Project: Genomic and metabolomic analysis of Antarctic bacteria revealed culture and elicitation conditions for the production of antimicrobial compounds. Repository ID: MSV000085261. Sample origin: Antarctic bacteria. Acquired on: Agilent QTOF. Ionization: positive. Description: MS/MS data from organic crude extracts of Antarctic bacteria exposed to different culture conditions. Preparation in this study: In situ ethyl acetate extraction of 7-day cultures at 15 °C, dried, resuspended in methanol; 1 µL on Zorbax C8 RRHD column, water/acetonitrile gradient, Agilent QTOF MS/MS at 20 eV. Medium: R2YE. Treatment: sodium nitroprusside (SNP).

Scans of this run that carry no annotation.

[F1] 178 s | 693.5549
strong (>30%): 693.561
weak (<5%): 683.571 690.712 560.938 387.242 689.199

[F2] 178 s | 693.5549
strong (>30%): 693.562
weak (<5%): 119.083 393.188 431.254 691.385 629.380 534.311 421.145 657.995 277.101 133.063 559.374 691.803 305.157 689.513

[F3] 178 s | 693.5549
strong (>30%): 693.559
weak (<5%): 437.190 106.066 119.088 590.361 640.338 266.132 267.125 638.320 593.388 311.308 629.354 95.050 266.149 431.339 144.927 652.418

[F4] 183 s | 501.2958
strong (>30%): 123.041 189.038 293.169 190.116

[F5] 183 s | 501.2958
strong (>30%): 501.303
weak (<5%): 190.123 197.110 245.096 415.272 401.341 499.597

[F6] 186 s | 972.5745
strong (>30%): 972.581
weak (<5%): 183.103 703.649 742.669 966.979 573.929 969.080 613.605

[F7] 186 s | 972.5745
strong (>30%): 972.580
medium (5-30%): 888.560 695.399 580.897 887.561 539.657 703.980
weak (<5%): 409.365 508.906 889.629 430.908 697.408 867.899 518.042 917.159 853.737 697.437 859.434 967.800 838.023 219.929

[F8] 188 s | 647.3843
strong (>30%): 647.391
medium (5-30%): 85.104
weak (<5%): 327.160 423.383 485.363

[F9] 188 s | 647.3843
strong (>30%): 647.390
medium (5-30%): 107.069 71.048 391.199 59.051 283.262
weak (<5%): 541.849 391.438 382.324 645.407 141.172 391.288 644.125

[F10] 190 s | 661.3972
strong (>30%): 661.404
weak (<5%): 607.392 349.297 312.958 531.492 282.958 607.422 475.435 439.535

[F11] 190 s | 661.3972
strong (>30%): 661.405
medium (5-30%): 551.340 348.206 335.332 551.312 607.391 277.182
weak (<5%): 608.410 243.299 421.246 427.278 593.800 291.228 288.222 495.251 657.480 421.294 575.426 317.242 605.367 397.792 350.289

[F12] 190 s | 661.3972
strong (>30%): 661.404 495.260
medium (5-30%): 496.272 259.090 383.138 265.011 85.097 394.235 435.234 55.056 577.401 405.343 527.321 616.565 282.058 244.101 310.077 439.204 547.352 551.314 327.303 327.072

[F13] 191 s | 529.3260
strong (>30%): 529.333
weak (<5%): 90.061 324.281 130.084 525.830 222.142 235.146

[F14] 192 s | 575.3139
strong (>30%): 575.319
medium (5-30%): 561.379
weak (<5%): 76.421

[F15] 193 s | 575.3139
strong (>30%): 575.319
medium (5-30%): 519.303 475.008 416.033 154.080 405.288 511.280
weak (<5%): 229.034

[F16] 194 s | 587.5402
strong (>30%): 587.547
weak (<5%): 587.719 587.384 587.896

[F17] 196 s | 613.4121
strong (>30%): 613.419
weak (<5%): 268.122 390.111 275.247 479.361 421.280 300.051 586.762 109.100 477.006 87.044 480.378 581.731 361.278 611.260 379.221 298.090 91.054 597.135 395.409

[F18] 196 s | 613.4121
strong (>30%): 613.420
weak (<5%): 87.045 297.085 266.143 88.044 596.502 280.114 356.077 479.348 355.074 407.268 343.129 180.997 229.207 328.148 300.078

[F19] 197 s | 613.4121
strong (>30%): 613.417
medium (5-30%): 479.361 87.042 480.378
weak (<5%): 303.136 73.044 135.112 88.048 282.134 235.117 295.134 402.176 120.085 350.192 242.213 542.319 415.176 311.134 481.385 543.371 547.385 402.195

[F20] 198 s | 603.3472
strong (>30%): 603.350
medium (5-30%): 117.088 446.361 177.086 211.092 309.231 471.327 354.957
weak (<5%): 345.264 59.049

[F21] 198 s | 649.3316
strong (>30%): 649.337
medium (5-30%): 237.113 298.246
weak (<5%): 263.237 581.750 376.157 355.289 183.137 400.971 538.468 647.349 645.212 632.626 279.235 645.415 277.262

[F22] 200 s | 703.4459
strong (>30%): 703.456
weak (<5%): 440.123

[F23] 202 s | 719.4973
strong (>30%): 719.508
medium (5-30%): 435.235
weak (<5%): 436.240 193.116

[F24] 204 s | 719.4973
strong (>30%): 719.504 435.231
medium (5-30%): 436.246 101.055
weak (<5%): 691.457 437.241 59.053 453.248 692.868 340.870 413.239 442.259

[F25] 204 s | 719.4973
strong (>30%): 435.237 436.237
medium (5-30%): 453.248
weak (<5%): 57.070 437.240

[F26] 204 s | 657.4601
strong (>30%): 657.468
weak (<5%): 71.093 317.175 224.130 133.086 630.583 451.328 199.085 654.832

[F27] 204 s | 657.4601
strong (>30%): 657.468
medium (5-30%): 173.092
weak (<5%): 261.107 317.167 491.982 101.061 552.509 229.094 374.228 95.087 225.181 471.335 484.328 655.868 117.088

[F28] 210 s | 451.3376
strong (>30%): 254.117 255.118
medium (5-30%): 240.096 436.321 239.092 211.100 451.335 212.100 256.124 74.046 241.107
weak (<5%): 227.092 240.064 392.309

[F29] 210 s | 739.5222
strong (>30%): 739.531
weak (<5%): 469.289 149.045 633.493 639.407 671.413 563.369 468.359 589.723 699.419 439.342 735.049 628.478 493.378 551.486 737.743

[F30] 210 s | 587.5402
strong (>30%): 587.547
weak (<5%): 271.160 309.286 532.346 308.289 349.283 222.150 585.917 555.430

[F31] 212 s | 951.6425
strong (>30%): 951.655
medium (5-30%): 695.408
weak (<5%): 89.057 713.414 937.176 696.409 941.721 485.796 896.825

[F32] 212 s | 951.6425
strong (>30%): 695.412 696.417
medium (5-30%): 951.654 697.416
weak (<5%): 698.417

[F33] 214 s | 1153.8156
strong (>30%): 1153.826
weak (<5%): 99.040 897.580 132.104 1150.315 624.116 1137.406 883.572 897.626 1150.856 1147.995 1148.500

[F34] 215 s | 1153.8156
strong (>30%): 1153.828
weak (<5%): 1077.768 155.065 140.072 117.090 992.764 883.564 897.593 884.580 629.339 837.608 1147.574 585.321 403.036 1147.996 1131.571 1148.043

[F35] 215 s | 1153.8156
strong (>30%): 1153.829
medium (5-30%): 883.565
weak (<5%): 132.101 705.433 897.597 884.599 898.574 419.224 57.032 619.392 912.631 589.334 735.545 119.084 953.584 629.336 59.050 495.916 85.103 722.531 529.254 884.562

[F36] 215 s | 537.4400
strong (>30%): 537.447 504.501 281.289
medium (5-30%): 327.341 282.276 311.296 301.322 519.515 300.304 535.269

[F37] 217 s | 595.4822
strong (>30%): 595.490
medium (5-30%): 151.153
weak (<5%): 371.224 330.331 73.029 260.088

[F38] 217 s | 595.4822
strong (>30%): 595.486
medium (5-30%): 55.052 223.093 340.350 73.066 140.831 69.069 232.169 256.236
weak (<5%): 73.026 592.201 297.279

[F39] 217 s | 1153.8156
strong (>30%): 1153.831
weak (<5%): 1150.858 883.580 1115.474 897.596 1147.679 601.325 1149.872 735.530 1148.524

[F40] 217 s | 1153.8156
strong (>30%): 1153.827
weak (<5%): 85.029 629.336 111.113 883.608 655.372 884.593 991.761 1107.810 1148.656 1147.833 899.486 1151.549

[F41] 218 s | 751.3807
strong (>30%): 746.862 481.008 565.056 717.577
medium (5-30%): 450.369

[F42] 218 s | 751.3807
strong (>30%): 751.390 313.206 349.267 565.525 87.042 413.235 501.291 459.200
medium (5-30%): 283.259 171.126 151.052 338.094
weak (<5%): 735.385

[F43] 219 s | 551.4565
strong (>30%): 551.464
weak (<5%): 177.118 300.009 549.230

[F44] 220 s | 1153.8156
strong (>30%): 1153.831
medium (5-30%): 71.084
weak (<5%): 883.559 993.648 922.088 1072.383 1148.147 1084.203

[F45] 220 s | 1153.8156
strong (>30%): 1153.826
weak (<5%): 57.069 515.330 313.269 899.516 918.893 72.038 575.494 883.565 1151.285 962.977 735.469 1005.015

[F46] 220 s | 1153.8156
strong (>30%): 1153.827
medium (5-30%): 897.589 69.032
weak (<5%): 883.564 89.059 883.626 884.581 803.690 899.536 735.518 71.050 900.492 1146.198 97.097 194.112 249.140 629.349 1149.777 900.534 885.571 95.089 918.573

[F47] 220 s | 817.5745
strong (>30%): 311.182 563.381 532.378 672.485 164.063 503.096 783.850 814.451 662.455 717.484 632.367 731.608
medium (5-30%): 693.379 633.482 661.440 673.500 461.366 604.465 673.743 772.381 685.035

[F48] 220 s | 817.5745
strong (>30%): 817.573 380.758 548.365 183.053 117.090 305.877 590.512 798.573 673.492 299.101 633.467 400.978
medium (5-30%): 418.284 771.606 701.487 489.067 71.084 528.388 661.456 643.380 353.206 283.038

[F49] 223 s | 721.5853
strong (>30%): 721.594
medium (5-30%): 717.750
weak (<5%): 290.686 609.477 397.271 59.060 459.986 399.275 718.207 497.330

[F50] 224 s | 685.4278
strong (>30%): 685.439
weak (<5%): 685.545 685.806

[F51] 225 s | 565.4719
strong (>30%): 565.478
weak (<5%): 236.200

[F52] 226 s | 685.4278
strong (>30%): 685.439
weak (<5%): 685.666

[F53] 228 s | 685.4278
strong (>30%): 374.027

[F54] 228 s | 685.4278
strong (>30%): 685.437
weak (<5%): 683.715

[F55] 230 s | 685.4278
strong (>30%): 685.436
weak (<5%): 233.791

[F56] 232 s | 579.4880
strong (>30%): 579.495
weak (<5%): 579.653 579.722

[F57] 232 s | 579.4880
strong (>30%): 579.495
weak (<5%): 283.261 255.227 83.084 282.282 251.175 73.049 522.491 569.907

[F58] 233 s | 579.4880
strong (>30%): 576.371 537.513 523.297

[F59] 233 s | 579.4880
strong (>30%): 539.132 226.229

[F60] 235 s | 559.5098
strong (>30%): 559.517
weak (<5%): 559.382 559.781 559.432
